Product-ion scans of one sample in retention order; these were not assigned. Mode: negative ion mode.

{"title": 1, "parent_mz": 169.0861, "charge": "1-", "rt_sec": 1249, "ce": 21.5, "mz_array": [169.086, 151.091, 125.096, 71.977, 53.925], "intensity_array": [30, 7, 100, 6, 6]}

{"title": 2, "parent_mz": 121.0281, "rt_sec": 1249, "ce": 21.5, "mz_array": [121.028, 107.132], "intensity_array": [100, 4]}

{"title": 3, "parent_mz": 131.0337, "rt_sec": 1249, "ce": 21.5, "mz_array": [131.034, 113.925, 99.924, 87.044, 85.064], "intensity_array": [30, 100, 78, 44, 18]}

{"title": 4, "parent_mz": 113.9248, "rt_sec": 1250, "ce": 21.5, "mz_array": [113.925, 97.930, 72.961, 69.998, 68.994, 57.033], "intensity_array": [61, 7, 2, 88, 100, 3]}

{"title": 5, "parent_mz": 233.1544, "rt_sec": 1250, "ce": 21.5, "mz_array": [233.154, 188.942, 187.938], "intensity_array": [100, 4, 2]}

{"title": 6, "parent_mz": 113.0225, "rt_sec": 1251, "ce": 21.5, "mz_array": [69.924, 68.994, 59.049], "intensity_array": [2, 100, 1]}

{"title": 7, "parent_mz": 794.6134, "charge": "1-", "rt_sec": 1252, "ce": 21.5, "mz_array": [651.144, 382.072, 282.198, 219.150, 219.131, 112.984, 107.872, 83.072, 68.994], "intensity_array": [3, 3, 3, 5, 7, 100, 3, 3, 9]}

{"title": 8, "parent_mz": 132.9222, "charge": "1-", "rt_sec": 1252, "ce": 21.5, "mz_array": [132.922, 116.927, 116.920, 115.919, 100.932], "intensity_array": [20, 1, 4, 100, 5]}

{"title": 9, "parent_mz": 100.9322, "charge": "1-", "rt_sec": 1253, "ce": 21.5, "mz_array": [100.932, 71.096, 57.033], "intensity_array": [100, 5, 1]}

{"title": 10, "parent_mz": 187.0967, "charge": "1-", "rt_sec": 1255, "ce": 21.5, "mz_array": [187.097, 159.893, 158.892, 143.897, 142.896, 125.096, 57.947], "intensity_array": [100, 11, 15, 7, 8, 45, 6]}

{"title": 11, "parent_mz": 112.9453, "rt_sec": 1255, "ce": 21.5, "mz_array": [68.994, 59.049], "intensity_array": [100, 1]}

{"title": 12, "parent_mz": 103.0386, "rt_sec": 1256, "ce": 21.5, "mz_array": [103.038, 100.924, 59.049, 57.033], "intensity_array": [26, 27, 14, 100]}

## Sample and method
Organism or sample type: Solanum lycopersicum
Instrument: Thermo Q Exactive Plus Orbitrap
Study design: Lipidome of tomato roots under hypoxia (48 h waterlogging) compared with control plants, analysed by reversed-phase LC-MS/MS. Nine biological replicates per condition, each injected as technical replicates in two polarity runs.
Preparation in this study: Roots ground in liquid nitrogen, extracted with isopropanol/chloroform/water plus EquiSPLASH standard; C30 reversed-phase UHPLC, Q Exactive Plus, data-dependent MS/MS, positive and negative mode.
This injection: material: roots; extract: isopropanol/chloroform/methanol lipid extraction; strain: Moneymaker; method: C30 reversed phase, negative mode; treatment: control (no waterlogging)
Data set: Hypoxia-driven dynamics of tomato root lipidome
